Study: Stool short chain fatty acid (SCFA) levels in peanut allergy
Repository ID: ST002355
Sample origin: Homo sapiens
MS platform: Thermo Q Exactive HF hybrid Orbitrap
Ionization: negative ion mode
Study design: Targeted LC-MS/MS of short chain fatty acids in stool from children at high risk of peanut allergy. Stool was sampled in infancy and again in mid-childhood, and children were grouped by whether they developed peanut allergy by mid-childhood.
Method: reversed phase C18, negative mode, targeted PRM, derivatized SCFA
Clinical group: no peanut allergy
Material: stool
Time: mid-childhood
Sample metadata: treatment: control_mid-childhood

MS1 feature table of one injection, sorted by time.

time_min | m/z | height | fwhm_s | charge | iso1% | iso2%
9.45 | 209.8333 | 1.1e4 | 10 | - | - | -
9.45 | 223.9018 | 8.7e3 | 12 | - | - | -
9.45 | 437.8488 | 5.5e3 | 6 | - | - | -
9.45 | 170.8324 | 5.2e3 | 8 | - | - | -
9.45 | 390.9017 | 4.9e3 | 4 | - | - | -
9.46 | 217.8652 | 1.8e4 | 12 | - | - | -
9.46 | 169.8328 | 1.2e4 | 9 | - | - | -
9.46 | 370.1046 | 6.4e3 | 2 | - | - | -
9.46 | 371.1900 | 5.1e3 | 4 | - | - | -
9.46 | 187.1333 | 4.9e3 | 6 | - | - | -
9.47 | 383.2078 | 1.4e4 | 3 | - | - | -
9.47 | 166.9258 | 6.6e3 | 8 | - | - | -
9.47 | 363.8696 | 6.2e3 | 10 | - | - | -
9.47 | 495.0886 | 2.6e4 | 3 | - | - | -
9.47 | 463.0780 | 2.1e4 | 3 | - | - | -
9.47 | 167.8359 | 1.7e4 | 9 | - | - | -
9.47 | 337.2023 | 8.4e3 | 4 | - | - | -
9.48 | 203.9363 | 2.0e4 | 14 | - | - | -
9.48 | 459.1274 | 1.8e4 | 5 | - | - | -
9.48 | 392.8698 | 5.2e3 | 5 | - | - | -
9.48 | 465.0746 | 5.1e3 | 2 | - | - | -
9.49 | 324.8823 | 7.5e3 | 10 | - | - | -
9.49 | 415.1377 | 1.5e4 | 3 | - | - | -
9.49 | 174.9966 | 1.3e4 | 6 | - | - | -
9.49 | 235.9906 | 8.9e3 | 5 | - | - | -
9.49 | 181.0159 | 7.8e3 | 6 | - | - | -
9.49 | 219.9497 | 6.6e3 | 9 | - | - | -
9.49 | 322.8932 | 5.2e3 | 4 | - | - | -
9.50 | 187.0969 | 2.1e4 | 15 | - | - | -
9.50 | 324.9427 | 9.1e3 | 3 | - | - | -
9.50 | 290.8735 | 7.9e3 | 10 | - | - | -
9.50 | 388.8786 | 7.2e3 | 4 | - | - | -
9.50 | 234.7612 | 6.9e3 | 3 | - | - | -
9.51 | 226.1103 | 2.0e4 | 13 | - | - | -
9.51 | 320.8909 | 1.9e4 | 14 | - | - | -
9.51 | 302.8992 | 1.7e4 | 12 | - | - | -
9.51 | 228.9633 | 1.4e4 | 10 | - | - | -
9.51 | 388.8915 | 7.9e3 | 11 | - | - | -
9.51 | 364.8779 | 7.5e3 | 11 | - | - | -
9.51 | 213.0149 | 1.9e4 | 12 | - | - | -
9.52 | 174.9147 | 1.1e4 | 2 | - | - | -
9.53 | 372.1569 | 2.0e4 | 6 | - | - | -
9.53 | 239.6315 | 2.3e4 | 4 | - | - | -
9.53 | 196.9462 | 2.2e4 | 10 | - | - | -
9.53 | 442.0042 | 2.0e4 | 6 | - | - | -
9.54 | 339.0479 | 2.8e4 | 4 | - | - | -
9.54 | 196.1165 | 2.7e4 | 3 | - | - | -
9.54 | 300.9320 | 2.2e4 | 5 | - | - | -
9.54 | 440.8892 | 2.1e4 | 6 | - | - | -
9.54 | 332.9221 | 2.1e4 | 4 | - | - | -
9.55 | 227.9662 | 2.5e4 | 3 | - | - | -
9.55 | 333.0158 | 2.5e4 | 4 | - | - | -
9.55 | 362.9411 | 2.5e4 | 6 | - | - | -
9.55 | 355.1704 | 2.4e4 | 4 | - | - | -
9.55 | 254.9166 | 2.7e4 | 5 | - | - | -
9.55 | 303.1162 | 2.5e4 | 5 | - | - | -
9.55 | 226.9273 | 2.5e4 | 15 | - | - | -
9.55 | 225.1434 | 2.5e4 | 4 | - | - | -
9.55 | 277.1788 | 2.3e4 | 4 | - | - | -
9.55 | 319.0492 | 2.2e4 | 6 | - | - | -
9.55 | 425.1619 | 2.1e4 | 4 | - | - | -
9.56 | 334.9114 | 2.2e4 | 5 | - | - | -
9.57 | 354.1193 | 2.3e4 | 5 | - | - | -
9.58 | 314.1514 | 1.4e4 | 5 | - | - | -
9.58 | 299.1321 | 2.5e4 | 2 | - | - | -
9.58 | 304.0915 | 2.3e4 | 1 | - | - | -
9.58 | 449.0142 | 1.6e4 | 1 | - | - | -
9.58 | 255.0695 | 1.5e4 | 4 | - | - | -
9.58 | 162.8925 | 1.0e4 | 2 | - | - | -
9.58 | 225.1493 | 1.5e4 | 9 | - | - | -
9.58 | 332.9948 | 1.3e4 | 2 | - | - | -
9.58 | 163.9405 | 8.1e3 | 6 | - | - | -
9.59 | 244.1539 | 2.4e4 | 8 | - | - | -
9.59 | 230.7661 | 9.4e3 | 4 | - | - | -
9.59 | 329.2334 | 2.4e4 | 2 | - | - | -
9.59 | 176.8165 | 1.4e4 | 7 | - | - | -
9.59 | 294.9150 | 9.0e3 | 38 | - | - | -
9.59 | 190.9466 | 8.6e3 | 24 | - | - | -
9.59 | 324.9426 | 7.7e3 | 2 | - | - | -
9.60 | 379.1199 | 1.4e4 | 5 | - | - | -
9.60 | 257.1395 | 5.2e3 | 3 | - | - | -
9.60 | 285.1708 | 5.0e3 | 4 | - | - | -
9.60 | 248.9186 | 1.4e4 | 38 | - | - | -
9.60 | 180.9295 | 8.3e3 | 2 | - | - | -
9.60 | 180.8122 | 7.3e3 | 2 | - | - | -
9.60 | 356.8308 | 5.6e3 | 20 | - | - | -
9.60 | 458.8619 | 4.9e3 | 2 | - | - | -
9.61 | 235.8628 | 8.0e3 | 2 | - | - | -
9.61 | 292.9869 | 7.7e3 | 4 | - | - | -
9.61 | 288.9534 | 7.1e3 | 53 | - | - | -
9.61 | 168.0294 | 5.7e3 | 19 | - | - | -
9.61 | 277.9063 | 5.7e3 | 2 | - | - | -
9.61 | 325.1117 | 7.2e3 | 3 | - | - | -
9.61 | 323.9005 | 6.2e3 | 39 | - | - | -
9.62 | 313.1755 | 5.0e3 | 10 | - | - | -
9.62 | 337.8891 | 6.1e3 | 43 | - | - | -
9.62 | 174.9256 | 5.7e3 | 2 | - | - | -
9.62 | 166.9257 | 5.3e3 | 4 | - | - | -
9.63 | 385.9392 | 7.2e3 | 3 | - | - | -
9.63 | 174.9964 | 1.1e4 | 4 | - | - | -
9.63 | 235.9904 | 9.2e3 | 4 | - | - | -
9.63 | 382.8615 | 5.2e3 | 2 | - | - | -
9.63 | 355.1222 | 1.8e4 | 8 | - | - | -
9.63 | 308.1564 | 7.6e3 | 11 | - | - | -
9.63 | 325.1659 | 5.5e3 | 2 | - | - | -
9.63 | 182.9878 | 5.5e3 | 3 | - | - | -
9.63 | 309.1322 | 5.3e3 | 6 | - | - | -
9.64 | 323.1500 | 6.6e3 | 6 | - | - | -
9.64 | 242.1760 | 6.2e3 | 23 | - | - | -
9.64 | 463.8961 | 7.0e3 | 63 | - | - | -
9.64 | 365.8892 | 5.8e3 | 2 | - | - | -
9.64 | 309.8702 | 4.9e3 | 5 | - | - | -
9.64 | 292.8704 | 4.9e3 | 3 | - | - | -
9.65 | 248.9093 | 7.8e3 | 6 | - | - | -
9.65 | 322.9044 | 6.8e3 | 19 | - | - | -
9.65 | 222.9108 | 5.9e3 | 11 | - | - | -
9.65 | 356.1256 | 5.7e3 | 2 | - | - | -
9.65 | 366.1439 | 4.9e3 | 3 | - | - | -
9.66 | 345.1556 | 1.2e4 | 5 | - | - | -
9.66 | 171.9799 | 9.7e3 | 4 | - | - | -
9.66 | 254.9209 | 6.9e3 | 4 | - | - | -
9.66 | 234.9341 | 5.1e3 | 5 | - | - | -
9.67 | 197.1542 | 1.1e4 | 8 | - | - | -
9.67 | 269.1395 | 6.7e3 | 5 | - | - | -
9.67 | 171.8310 | 7.2e3 | 5 | - | - | -
9.67 | 311.8335 | 5.6e3 | 4 | - | - | -
9.67 | 327.1911 | 5.4e3 | 8 | - | - | -
9.68 | 239.1898 | 7.9e3 | 2 | - | - | -
9.68 | 162.9116 | 5.5e3 | 5 | - | - | -
9.68 | 252.8835 | 5.1e3 | 9 | - | - | -
9.68 | 152.0344 | 5.1e3 | 3 | - | - | -
9.68 | 425.1620 | 5.0e3 | 3 | - | - | -
9.68 | 248.8998 | 7.7e3 | 33 | - | - | -
9.68 | 199.0582 | 7.3e3 | 54 | - | - | -
9.68 | 153.9323 | 5.5e3 | 3 | - | - | -
9.70 | 214.1071 | 5.2e3 | 18 | - | - | -
9.71 | 264.9094 | 5.4e3 | 19 | - | - | -
9.71 | 356.1621 | 1.1e4 | 14 | - | - | -
9.71 | 181.0157 | 7.5e3 | 12 | - | - | -
9.71 | 423.1464 | 6.4e3 | 7 | - | - | -
9.71 | 263.8894 | 6.2e3 | 17 | - | - | -
9.71 | 174.9960 | 1.2e4 | 5 | - | - | -
9.71 | 235.9903 | 9.0e3 | 7 | - | - | -
9.71 | 325.1661 | 8.0e3 | 8 | - | - | -
9.72 | 162.0188 | 1.1e4 | 12 | - | - | -
9.72 | 440.1327 | 2.6e4 | 2 | 1 | 23 | -
9.72 | 476.1094 | 8.7e3 | 3 | - | - | -
9.72 | 288.9005 | 6.2e3 | 31 | - | - | -
9.72 | 373.9054 | 5.1e3 | 3 | - | - | -
9.73 | 336.1568 | 1.5e4 | 3 | - | - | -
9.73 | 381.0883 | 7.7e3 | 3 | - | - | -
9.73 | 171.8309 | 6.7e3 | 4 | - | - | -
9.73 | 444.8913 | 6.2e3 | 30 | - | - | -
9.73 | 320.8711 | 5.1e3 | 25 | - | - | -
9.73 | 315.0738 | 2.0e4 | 3 | - | - | -
9.73 | 249.9048 | 6.2e3 | 22 | - | - | -
9.73 | 430.9285 | 5.7e3 | 9 | - | - | -
9.74 | 312.8588 | 5.4e3 | 2 | - | - | -
9.74 | 266.9100 | 5.4e3 | 18 | - | - | -
9.74 | 180.8121 | 5.0e3 | 11 | - | - | -
9.74 | 168.9481 | 4.9e3 | 10 | - | - | -
9.75 | 316.9061 | 5.1e3 | 10 | - | - | -
9.76 | 181.0862 | 1.1e4 | 10 | - | - | -
9.76 | 387.1147 | 5.4e3 | 12 | - | - | -
9.76 | 492.1489 | 6.4e3 | 2 | - | - | -
9.76 | 294.8852 | 6.0e3 | 16 | - | - | -
9.76 | 488.8289 | 6.0e3 | 13 | - | - | -
9.76 | 369.1275 | 5.1e3 | 4 | - | - | -
9.77 | 465.1297 | 9.5e3 | 3 | - | - | -
9.77 | 431.2288 | 7.3e3 | 3 | - | - | -
9.77 | 218.9340 | 5.9e3 | 35 | - | - | -
9.77 | 243.9559 | 5.8e3 | 11 | - | - | -
9.77 | 292.8706 | 5.1e3 | 15 | - | - | -
9.77 | 210.9832 | 5.2e3 | 4 | - | - | -
9.77 | 355.1952 | 4.8e3 | 6 | - | - | -
9.78 | 432.8654 | 6.0e3 | 21 | - | - | -
9.78 | 190.8877 | 5.9e3 | 10 | - | - | -
9.78 | 345.1550 | 5.8e3 | 6 | - | - | -
9.78 | 345.9018 | 5.8e3 | 12 | - | - | -
9.78 | 171.8312 | 5.9e3 | 4 | - | - | -
9.79 | 227.1286 | 1.3e4 | 7 | - | - | -
9.79 | 235.8615 | 8.2e3 | 11 | - | - | -
9.79 | 411.1462 | 7.7e3 | 5 | - | - | -
9.79 | 287.9057 | 6.2e3 | 26 | - | - | -
9.79 | 259.0682 | 5.1e3 | 3 | - | - | -
9.79 | 389.8918 | 5.1e3 | 12 | - | - | -
9.79 | 229.9007 | 4.8e3 | 7 | - | - | -
9.79 | 254.9056 | 7.0e3 | 24 | - | - | -
9.79 | 219.9497 | 6.0e3 | 7 | - | - | -
9.79 | 252.8832 | 5.0e3 | 3 | - | - | -
9.79 | 339.1272 | 7.1e3 | 16 | - | - | -
9.79 | 360.8580 | 5.0e3 | 6 | - | - | -
9.80 | 237.8974 | 5.0e3 | 5 | - | - | -
9.80 | 210.9366 | 6.3e3 | 13 | - | - | -
9.81 | 371.1899 | 1.1e4 | 10 | - | - | -
9.81 | 285.1709 | 5.9e3 | 6 | - | - | -
9.81 | 430.9285 | 5.8e3 | 9 | - | - | -
9.81 | 285.0478 | 5.0e3 | 2 | - | - | -
9.81 | 235.9903 | 8.9e3 | 3 | - | - | -
9.81 | 411.8938 | 5.5e3 | 14 | - | - | -
9.81 | 369.8611 | 4.9e3 | 15 | - | - | -
9.82 | 174.9963 | 1.1e4 | 4 | - | - | -
9.82 | 181.0155 | 7.1e3 | 6 | - | - | -
9.82 | 342.8730 | 5.8e3 | 20 | - | - | -
9.82 | 237.9243 | 4.9e3 | 6 | - | - | -
9.82 | 282.0919 | 1.6e4 | 3 | - | - | -
9.82 | 156.9244 | 7.1e3 | 47 | - | - | -
9.82 | 199.0970 | 5.7e3 | 19 | - | - | -
9.82 | 383.1432 | 5.4e3 | 6 | - | - | -
9.82 | 297.1167 | 4.8e3 | 8 | - | - | -
9.83 | 184.8949 | 5.5e3 | 13 | - | - | -
9.83 | 377.8440 | 5.0e3 | 3 | - | - | -
9.83 | 309.8701 | 5.4e3 | 2 | - | - | -
9.83 | 322.8932 | 5.3e3 | 3 | - | - | -
9.83 | 277.9065 | 5.3e3 | 21 | - | - | -
9.84 | 356.9242 | 5.5e3 | 20 | - | - | -
9.84 | 341.1606 | 5.6e3 | 8 | - | - | -
9.85 | 275.9061 | 7.1e3 | 52 | - | - | -
9.85 | 383.2080 | 6.8e3 | 4 | - | - | -
9.85 | 207.9568 | 5.4e3 | 2 | - | - | -
9.86 | 237.8974 | 5.1e3 | 7 | - | - | -
9.86 | 254.1761 | 8.3e3 | 3 | - | - | -
9.86 | 234.9761 | 5.7e3 | 2 | - | - | -
9.87 | 325.9011 | 8.8e3 | 55 | - | - | -
9.87 | 365.8892 | 6.6e3 | 7 | - | - | -
9.87 | 282.9536 | 6.0e3 | 35 | - | - | -
9.87 | 351.9010 | 5.3e3 | 6 | - | - | -
9.87 | 390.1674 | 5.2e3 | 2 | - | - | -
9.87 | 202.9178 | 5.3e3 | 3 | - | - | -
9.87 | 295.8818 | 5.0e3 | 15 | - | - | -
9.87 | 411.8550 | 4.9e3 | 15 | - | - | -
9.88 | 283.1010 | 7.0e3 | 8 | - | - | -
9.88 | 154.9896 | 6.4e3 | 53 | - | - | -
9.88 | 382.8615 | 5.8e3 | 14 | - | - | -
9.88 | 174.9142 | 1.1e4 | 3 | - | - | -
9.88 | 187.9412 | 6.8e3 | 63 | - | - | -
9.88 | 358.8611 | 5.9e3 | 34 | - | - | -
9.88 | 187.1333 | 5.2e3 | 16 | - | - | -
9.89 | 162.9116 | 6.9e3 | 9 | - | - | -
9.89 | 230.9086 | 5.7e3 | 9 | - | - | -
9.89 | 345.9018 | 5.4e3 | 6 | - | - | -
9.89 | 392.8698 | 5.1e3 | 9 | - | - | -
9.89 | 316.9061 | 5.9e3 | 10 | - | - | -
9.90 | 271.0860 | 1.7e4 | 4 | - | - | -
9.90 | 316.0939 | 9.7e3 | 3 | - | - | -
9.90 | 329.1430 | 6.9e3 | 28 | - | - | -
9.90 | 294.8853 | 5.4e3 | 6 | - | - | -
9.90 | 228.9938 | 5.2e3 | 6 | - | - | -
9.90 | 367.9877 | 1.0e4 | 3 | - | - | -
9.90 | 482.9987 | 7.7e3 | 2 | - | - | -
9.90 | 255.0332 | 4.9e3 | 3 | - | - | -
9.91 | 370.9744 | 7.3e3 | 3 | - | - | -
9.91 | 368.0655 | 7.2e3 | 1 | - | - | -
9.91 | 388.0246 | 7.0e3 | 3 | - | - | -
9.91 | 369.9851 | 6.5e3 | 2 | - | - | -
9.91 | 252.8836 | 5.3e3 | 5 | - | - | -
9.91 | 411.8938 | 5.6e3 | 3 | - | - | -
9.91 | 243.9560 | 5.4e3 | 8 | - | - | -
9.92 | 395.1511 | 2.6e4 | 14 | 1 | 25 | -
9.92 | 463.1390 | 6.7e3 | 10 | - | - | -
9.92 | 203.0558 | 5.6e3 | 5 | - | - | -
9.92 | 234.1579 | 5.5e3 | 20 | - | - | -
9.92 | 207.9756 | 7.0e3 | 76 | - | - | -
9.92 | 225.9153 | 7.0e3 | 33 | - | - | -
9.92 | 363.8696 | 6.6e3 | 68 | - | - | -
9.92 | 230.7661 | 6.1e3 | 4 | - | - | -
9.92 | 274.8857 | 5.8e3 | 9 | - | - | -
9.92 | 297.0630 | 5.6e3 | 3 | - | - | -
9.92 | 234.7613 | 5.4e3 | 5 | - | - | -
9.92 | 355.1952 | 5.2e3 | 9 | - | - | -
9.93 | 269.1396 | 6.4e3 | 9 | - | - | -
9.93 | 179.9020 | 5.8e3 | 12 | - | - | -
9.93 | 286.9700 | 5.8e3 | 11 | - | - | -
9.93 | 387.8760 | 5.7e3 | 18 | - | - | -
9.93 | 439.1412 | 8.0e3 | 9 | - | - | -
9.93 | 309.8701 | 5.1e3 | 5 | - | - | -
9.94 | 325.1662 | 1.6e4 | 5 | - | - | -
9.94 | 156.8945 | 7.8e3 | 46 | - | - | -
9.94 | 385.8801 | 5.1e3 | 12 | - | - | -
9.94 | 174.9965 | 1.1e4 | 5 | - | - | -
9.94 | 171.8310 | 7.5e3 | 3 | - | - | -
9.94 | 181.0158 | 7.2e3 | 5 | - | - | -
9.94 | 369.1274 | 5.0e3 | 8 | - | - | -
9.95 | 381.1922 | 1.0e4 | 4 | - | - | -
9.95 | 379.1764 | 9.3e3 | 6 | - | - | -
9.95 | 235.9904 | 8.7e3 | 5 | - | - | -
9.95 | 297.2435 | 7.5e3 | 4 | - | - | -
9.95 | 282.9365 | 7.1e3 | 71 | - | - | -
9.95 | 299.1598 | 1.3e4 | 6 | - | - | -
9.95 | 431.2290 | 7.2e3 | 2 | - | - | -
9.95 | 273.1709 | 5.6e3 | 3 | - | - | -
9.95 | 316.8969 | 5.1e3 | 4 | - | - | -
9.95 | 471.1636 | 5.0e3 | 2 | - | - | -
9.96 | 335.1866 | 5.3e3 | 4 | - | - | -
9.96 | 388.8590 | 5.2e3 | 3 | - | - | -
9.96 | 411.8550 | 6.1e3 | 6 | - | - | -
9.96 | 392.8697 | 5.1e3 | 2 | - | - | -
9.96 | 222.8856 | 7.6e3 | 73 | - | - | -
9.96 | 311.8336 | 6.4e3 | 9 | - | - | -
9.97 | 297.0624 | 9.3e3 | 4 | - | - | -
9.97 | 235.8615 | 8.9e3 | 11 | - | - | -
9.97 | 174.9256 | 6.1e3 | 6 | - | - | -
9.97 | 385.1330 | 1.2e4 | 4 | - | - | -
9.97 | 174.9141 | 1.1e4 | 4 | - | - | -
9.97 | 171.8309 | 6.6e3 | 4 | - | - | -
9.97 | 257.1759 | 5.4e3 | 6 | - | - | -
9.97 | 228.9939 | 5.3e3 | 10 | - | - | -
9.98 | 488.8289 | 5.8e3 | 24 | - | - | -
9.98 | 229.9008 | 5.7e3 | 9 | - | - | -
9.98 | 214.1071 | 5.8e3 | 24 | - | - | -
9.98 | 339.1273 | 5.1e3 | 10 | - | - | -
9.99 | 278.1876 | 7.2e3 | 48 | - | - | -
9.99 | 345.9019 | 5.2e3 | 13 | - | - | -
9.99 | 215.1649 | 4.9e3 | 3 | - | - | -
10.00 | 265.0307 | 5.4e3 | 8 | - | - | -
10.00 | 374.1360 | 2.3e4 | 3 | 1 | 19 | -
10.00 | 310.1566 | 7.5e3 | 9 | - | - | -
10.00 | 166.0137 | 6.9e3 | 21 | - | - | -
10.00 | 179.9020 | 6.5e3 | 5 | - | - | -
10.00 | 331.0798 | 1.7e4 | 2 | - | - | -
10.00 | 391.1263 | 1.6e4 | 3 | - | - | -
10.00 | 364.1074 | 1.4e4 | 3 | - | - | -
10.00 | 171.8312 | 8.4e3 | 4 | - | - | -
10.00 | 390.9018 | 4.9e3 | 4 | - | - | -
10.01 | 190.9482 | 1.7e4 | 2 | - | - | -
10.01 | 184.8951 | 5.4e3 | 8 | - | - | -
10.01 | 172.8295 | 5.3e3 | 4 | - | - | -
10.01 | 383.1432 | 5.3e3 | 4 | - | - | -
10.01 | 159.9382 | 5.0e3 | 3 | - | - | -
10.01 | 375.1815 | 1.7e4 | 3 | - | - | -
10.01 | 366.8749 | 5.0e3 | 11 | - | - | -
10.01 | 168.0294 | 5.0e3 | 6 | - | - | -
10.02 | 345.1556 | 2.0e4 | 4 | - | - | -
10.02 | 397.1635 | 1.2e4 | 3 | - | - | -
10.02 | 458.8619 | 5.6e3 | 7 | - | - | -
10.02 | 345.1713 | 9.3e3 | 6 | - | - | -
10.02 | 399.0008 | 8.4e3 | 2 | - | - | -
10.02 | 383.2079 | 6.5e3 | 5 | - | - | -
10.02 | 168.8355 | 6.1e3 | 11 | - | - | -
10.02 | 219.8451 | 5.2e3 | 2 | - | - | -
10.02 | 254.9056 | 5.1e3 | 6 | - | - | -
10.03 | 319.1140 | 7.8e3 | 3 | - | - | -
10.03 | 249.9048 | 5.8e3 | 6 | - | - | -
10.03 | 358.1779 | 6.0e3 | 5 | - | - | -
10.03 | 182.9879 | 4.8e3 | 9 | - | - | -
10.04 | 299.1600 | 2.4e4 | 6 | - | - | -
10.04 | 385.8803 | 5.3e3 | 3 | - | - | -
10.04 | 187.8730 | 5.2e3 | 8 | - | - | -
10.04 | 395.1302 | 4.9e3 | 4 | - | - | -
10.05 | 297.2433 | 1.4e4 | 7 | - | - | -
10.05 | 174.9964 | 1.1e4 | 8 | - | - | -
10.05 | 235.9898 | 9.1e3 | 8 | - | - | -
10.05 | 213.0148 | 8.9e3 | 14 | - | - | -
10.05 | 204.9562 | 5.8e3 | 47 | - | - | -
10.05 | 433.8369 | 5.3e3 | 9 | - | - | -
10.06 | 190.9482 | 2.0e4 | 8 | - | - | -
10.06 | 432.8653 | 5.3e3 | 2 | - | - | -
10.06 | 265.0307 | 5.4e3 | 5 | - | - | -
10.07 | 297.0641 | 1.1e4 | 2 | - | - | -
10.07 | 174.9152 | 8.8e3 | 2 | - | - | -
10.07 | 235.8631 | 6.9e3 | 2 | - | - | -
10.07 | 313.1754 | 6.4e3 | 8 | - | - | -
10.07 | 411.8939 | 6.0e3 | 9 | - | - | -
10.07 | 181.9465 | 8.7e3 | 18 | - | - | -
10.07 | 479.1454 | 7.1e3 | 2 | - | - | -
10.07 | 181.9312 | 4.9e3 | 6 | - | - | -
10.07 | 443.1687 | 2.4e4 | 3 | 1 | 23 | -
10.07 | 328.1839 | 5.1e3 | 2 | - | - | -
10.08 | 277.9065 | 5.4e3 | 1 | - | - | -
10.08 | 234.1579 | 5.1e3 | 6 | - | - | -
10.08 | 173.1176 | 5.1e3 | 12 | - | - | -
10.09 | 171.8311 | 6.8e3 | 3 | - | - | -
10.09 | 315.8333 | 6.5e3 | 14 | - | - | -
10.09 | 252.8835 | 6.4e3 | 12 | - | - | -
10.09 | 342.1827 | 7.6e3 | 19 | - | - | -
10.09 | 200.9190 | 6.2e3 | 33 | - | - | -
10.09 | 199.0970 | 6.1e3 | 19 | - | - | -
10.09 | 229.9370 | 5.2e3 | 3 | - | - | -
10.10 | 373.1500 | 6.2e3 | 13 | - | - | -
10.10 | 432.8655 | 5.9e3 | 7 | - | - | -
10.10 | 365.8893 | 5.5e3 | 6 | - | - | -
10.10 | 215.9298 | 1.8e4 | 3 | - | - | -
10.10 | 255.1060 | 8.5e3 | 6 | - | - | -
10.11 | 217.9278 | 1.9e4 | 3 | - | - | -
10.11 | 366.8750 | 5.8e3 | 3 | - | - | -
10.11 | 449.1231 | 5.8e3 | 2 | - | - | -
10.12 | 174.9150 | 9.6e3 | 1 | - | - | -
10.12 | 159.9810 | 7.1e3 | 40 | - | - | -
10.12 | 256.9390 | 6.6e3 | 9 | - | - | -
10.12 | 379.9221 | 6.5e3 | 5 | - | - | -
10.12 | 330.0845 | 2.1e4 | 3 | - | - | -
10.12 | 339.1449 | 8.3e3 | 11 | - | - | -
10.12 | 393.0806 | 5.6e3 | 2 | - | - | -
10.12 | 186.9137 | 5.5e3 | 3 | - | - | -
10.12 | 198.0788 | 4.8e3 | 5 | - | - | -
10.13 | 227.0419 | 1.9e4 | 4 | - | - | -
10.13 | 305.1185 | 1.5e4 | 3 | - | - | -
10.13 | 165.0427 | 1.5e4 | 4 | - | - | -
10.13 | 338.8258 | 1.4e4 | 4 | - | - | -
10.13 | 342.8214 | 1.2e4 | 4 | - | - | -
